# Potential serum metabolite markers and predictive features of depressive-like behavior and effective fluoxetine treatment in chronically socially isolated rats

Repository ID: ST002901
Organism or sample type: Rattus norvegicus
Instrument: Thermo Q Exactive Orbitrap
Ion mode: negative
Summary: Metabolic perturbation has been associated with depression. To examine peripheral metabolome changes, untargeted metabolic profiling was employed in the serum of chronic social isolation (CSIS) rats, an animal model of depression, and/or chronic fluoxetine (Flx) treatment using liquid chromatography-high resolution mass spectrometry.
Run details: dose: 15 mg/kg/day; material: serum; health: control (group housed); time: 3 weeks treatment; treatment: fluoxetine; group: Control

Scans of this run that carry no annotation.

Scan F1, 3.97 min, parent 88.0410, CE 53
small: 52.2004 70.8043 74.7937 78.7602 | large: 58.9042 59.0138 65.4760 88.0413

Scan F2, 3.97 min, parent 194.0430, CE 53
small: 61.9883 106.9822 124.0088 | large: 79.9577 80.9656

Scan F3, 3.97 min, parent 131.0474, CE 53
large: 52.9123 52.9459 53.9448 88.0412

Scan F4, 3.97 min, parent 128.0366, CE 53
large: 51.7561 53.8693 68.2952 74.3034 75.2795 85.9922 106.1863 125.2889 126.0371 128.0368

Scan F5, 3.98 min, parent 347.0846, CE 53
large: 60.9071 61.9883 64.7723 74.5465 76.4865 91.9743 94.6243 261.5700

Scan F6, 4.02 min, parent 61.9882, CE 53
large: 61.9883

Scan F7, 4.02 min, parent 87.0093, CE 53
large: 60.3030 62.1762 83.7393 85.5086 87.0094

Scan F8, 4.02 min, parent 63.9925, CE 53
large: 63.9926

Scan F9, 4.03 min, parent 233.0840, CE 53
large: 89.0252 91.9750 115.0220 153.0572 233.0839

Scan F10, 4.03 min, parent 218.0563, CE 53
large: 72.9451 93.0356 94.0389 115.0221 116.0257 138.0292 149.8871 166.1178 218.0570

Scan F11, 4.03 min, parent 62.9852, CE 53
small: 51.7358 | large: 62.9853

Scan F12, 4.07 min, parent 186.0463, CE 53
small: 56.9162 59.9167 71.0139 118.1174 176.1771 | large: 114.0258 186.0464

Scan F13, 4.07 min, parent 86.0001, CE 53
large: 51.9079 59.9074 82.0775 86.0001

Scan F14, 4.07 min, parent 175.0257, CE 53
large: 50.0607 87.0094 88.0822 102.1000 122.0943 141.9225

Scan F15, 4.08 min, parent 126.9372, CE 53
large: 63.5697 63.6112 67.0644 80.4741 82.9464 87.9141 114.5445

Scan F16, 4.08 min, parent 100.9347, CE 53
large: 53.0502 66.0891 100.9348

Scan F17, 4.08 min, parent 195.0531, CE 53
small: 71.9174 80.9656 81.0448 91.9730 151.0784 166.9999 | large: 79.9577 80.9571 195.0535

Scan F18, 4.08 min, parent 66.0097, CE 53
large: 66.0098

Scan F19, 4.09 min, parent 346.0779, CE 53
large: 61.9882 91.9763 153.0766 219.1190

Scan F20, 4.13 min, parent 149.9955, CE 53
large: 54.0204 55.9294 106.0062 111.0089 145.8840 149.9949

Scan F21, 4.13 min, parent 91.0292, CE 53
large: 52.2483 62.7348 91.0295

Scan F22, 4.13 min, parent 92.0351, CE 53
large: 50.4408 56.0381 57.6118 58.4088 58.5521 67.0986 69.4279 69.4800 92.0354

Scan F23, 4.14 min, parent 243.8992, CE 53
small: 60.0925 91.9766 100.1244 120.0423 127.1435 212.9320 | large: 61.9883 99.9268

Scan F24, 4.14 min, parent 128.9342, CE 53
large: 59.2512 59.8621 66.0329 73.6375 85.0300 116.8400

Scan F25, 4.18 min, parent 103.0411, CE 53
large: 57.0345 59.0137 61.9883 73.0297 103.0411

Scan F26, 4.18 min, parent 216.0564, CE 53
small: 55.0854 144.0370 | large: 114.0257 216.0569

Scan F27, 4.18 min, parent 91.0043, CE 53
large: 55.8421 56.6404 56.6772 57.1688 59.0897

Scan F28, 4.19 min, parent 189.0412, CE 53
large: 61.9882 66.0096 79.9561 94.8946 99.0100 129.0211 174.0180

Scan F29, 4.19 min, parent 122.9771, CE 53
small: 89.1155 91.9762 | large: 79.9577 94.9818 122.9774

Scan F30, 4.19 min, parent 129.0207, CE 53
large: 50.8779 51.7604 56.3846 59.4941 84.9437 85.0300 88.8558 108.2065 129.0208

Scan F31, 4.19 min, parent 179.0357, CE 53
small: 117.9589 | large: 57.9755 134.0390 135.0467 179.0361

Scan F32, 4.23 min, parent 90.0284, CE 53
small: 52.1857 69.5652 71.2978 82.1955 | large: 90.0285

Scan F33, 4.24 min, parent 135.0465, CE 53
large: 70.0392 99.9271 135.0466

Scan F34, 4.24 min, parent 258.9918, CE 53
small: 107.0517 137.0509 181.0411 | large: 134.0388 135.0465 179.0357

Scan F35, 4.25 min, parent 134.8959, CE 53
large: 52.9651 89.0403 99.9268 134.8959

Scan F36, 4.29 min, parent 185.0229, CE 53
large: 59.4753 71.1535 161.7404

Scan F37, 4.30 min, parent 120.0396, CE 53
large: 61.9884 73.9966 91.9761 120.0398

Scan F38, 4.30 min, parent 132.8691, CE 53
large: 56.9147 71.0138 80.0275 87.0455 90.0265 91.9743 132.8690

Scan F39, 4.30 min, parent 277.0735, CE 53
large: 91.9754 101.0060 115.0222 138.8279 145.0326 202.0040 263.8214 277.0736

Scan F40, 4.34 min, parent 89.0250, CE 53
small: 71.0140 87.0094 | large: 89.0251

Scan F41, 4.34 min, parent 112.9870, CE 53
small: 65.3827 66.5865 74.5213 | large: 68.9958

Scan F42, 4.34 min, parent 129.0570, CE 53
large: 84.9437 85.0302 87.0319 91.8648 91.9715 91.9765

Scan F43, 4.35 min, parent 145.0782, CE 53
large: 52.1696 53.6358 57.3607 63.4851 66.6769 84.2508 102.3697 145.0784

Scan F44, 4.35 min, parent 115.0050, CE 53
large: 58.3926 91.9737

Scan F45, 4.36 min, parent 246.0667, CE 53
large: 91.9731 114.0259 124.0420 159.0725 175.8388 246.0669

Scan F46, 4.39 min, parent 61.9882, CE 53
large: 61.9883

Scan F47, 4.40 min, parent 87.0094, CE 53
large: 56.9313 62.0209 66.9118 87.0094

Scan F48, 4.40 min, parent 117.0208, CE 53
large: 57.0494 73.0296 91.9772 99.9268

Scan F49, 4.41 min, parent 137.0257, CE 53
small: 72.9618 99.9268 | large: 65.0397 93.0354 137.0256

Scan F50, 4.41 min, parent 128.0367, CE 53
large: 54.3158 61.7257 65.7692 69.8759 74.8588 78.3823 79.3604 89.7371 91.9755 118.9593 128.0368

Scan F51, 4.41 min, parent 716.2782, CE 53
large: 79.9582 91.9724 91.9781 93.0355 122.9678 137.0255 332.3592 386.1119 498.2898

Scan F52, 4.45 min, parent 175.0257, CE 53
large: 51.1241 86.3392 87.0093 91.9734 98.5573

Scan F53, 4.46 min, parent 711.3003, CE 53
small: 119.9513 221.2618 333.1468 401.8237 507.5628 577.2523 | large: 79.9577 80.9656 173.1893 212.0028 383.3167 459.3966 498.2868

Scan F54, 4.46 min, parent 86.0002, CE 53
large: 56.9460 63.7830 64.8637 70.8172 86.0003

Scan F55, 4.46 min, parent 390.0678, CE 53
large: 58.9198 61.9883 66.8814 91.9749 94.0596 96.0949 151.0410 327.0718

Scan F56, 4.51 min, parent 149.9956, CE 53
large: 82.0282 91.9735 140.9302 149.9959

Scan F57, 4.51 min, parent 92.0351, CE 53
large: 66.8326 68.0509 92.0354

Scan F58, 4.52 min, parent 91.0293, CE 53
large: 63.8861 91.0292

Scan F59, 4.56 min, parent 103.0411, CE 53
large: 57.0344 59.0137 62.9700 73.0298 91.9748 103.0414

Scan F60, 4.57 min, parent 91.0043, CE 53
large: 56.4597 57.3818 60.1673 60.1703 65.5169 68.7044 80.4893

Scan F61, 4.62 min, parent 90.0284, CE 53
small: 55.3939 71.5488 73.2504 | large: 90.0286

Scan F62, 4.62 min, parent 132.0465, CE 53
large: 51.6506 51.8526 54.4912 77.9746 91.9762 132.0468

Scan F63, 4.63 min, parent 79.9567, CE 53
small: 58.7122 67.3653 | large: 79.9577

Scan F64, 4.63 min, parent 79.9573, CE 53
small: 55.8315 59.1296 63.2295 68.5366 71.0064 | large: 79.9578

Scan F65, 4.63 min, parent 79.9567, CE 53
small: 52.8134 64.3483 76.1157 | large: 79.9578

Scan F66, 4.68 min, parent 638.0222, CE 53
large: 55.0788 91.9714 91.9773 299.9162 325.3686 490.9921 509.9388 511.0046

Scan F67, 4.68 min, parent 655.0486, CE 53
large: 52.9971 79.9577 103.1196 184.8062 242.1391 650.9105

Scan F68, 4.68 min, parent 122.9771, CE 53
small: 60.0191 61.9576 73.9632 | large: 79.9577 91.9736 94.9817 122.9773

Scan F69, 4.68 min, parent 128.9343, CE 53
large: 51.4289 57.1206 65.9369 76.0969 85.0302

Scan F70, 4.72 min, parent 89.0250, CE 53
small: 71.0139 87.0094 | large: 89.0251

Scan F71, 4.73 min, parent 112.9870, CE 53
small: 51.1717 56.2615 73.4269 91.9756 103.2766 106.8521 | large: 68.9959

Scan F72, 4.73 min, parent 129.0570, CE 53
large: 56.6866 67.6725 105.0454 127.1474

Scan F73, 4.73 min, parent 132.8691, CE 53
large: 66.9123 71.0139 98.0468 132.8688

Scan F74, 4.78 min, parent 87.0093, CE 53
small: 59.0137 | large: 87.0096

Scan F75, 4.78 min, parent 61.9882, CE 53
large: 61.9883

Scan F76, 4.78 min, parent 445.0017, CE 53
large: 80.0193 91.9108 134.1247 152.0369 192.0892 292.3355

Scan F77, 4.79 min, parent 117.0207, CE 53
large: 73.0296 84.9047 99.9269

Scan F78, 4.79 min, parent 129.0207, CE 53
large: 84.9438 85.0303 90.1139 91.9769 119.1346

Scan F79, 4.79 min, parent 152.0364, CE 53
large: 50.0226 50.0597 107.0388 108.0472

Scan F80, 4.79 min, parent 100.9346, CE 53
large: 52.3301 59.2544 99.1358 99.1434

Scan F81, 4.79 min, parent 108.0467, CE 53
large: 52.1856 66.3993 83.7647 104.8464 108.0469

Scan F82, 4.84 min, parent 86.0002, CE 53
large: 53.1732 54.3908 55.3354 64.4076 86.0001

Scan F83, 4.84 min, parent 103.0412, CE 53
large: 60.7419 72.9933 75.0091 79.9109

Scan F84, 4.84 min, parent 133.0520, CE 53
large: 50.7127 51.2370 53.6679 62.6015 65.9136 96.7008 103.1840 103.7612 107.4128 133.0519

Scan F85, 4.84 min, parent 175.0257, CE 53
large: 52.3124 55.3212 57.7014 58.7477 64.7506 68.1577 88.0128 91.9769 104.2240 157.5045

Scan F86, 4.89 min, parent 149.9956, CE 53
large: 68.4022 75.4812 75.8205 89.2855 106.9924 108.9873

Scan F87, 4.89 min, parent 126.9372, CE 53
large: 64.8878 82.9465 95.8596

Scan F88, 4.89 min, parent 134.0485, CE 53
small: 53.6742 54.1725 | large: 68.3846 78.7185 86.2806 86.6320 87.3042 91.9748 107.0376 134.0484

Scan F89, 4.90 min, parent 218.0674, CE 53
large: 110.8852 128.0367 171.1790 174.0803 199.8967

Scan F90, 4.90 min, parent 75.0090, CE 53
large: 53.6866 54.6033 54.9342 57.0084 75.0091

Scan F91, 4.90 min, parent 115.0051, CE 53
large: 60.7577 61.7944 78.1590 83.8227 91.9758 94.7939 111.8268
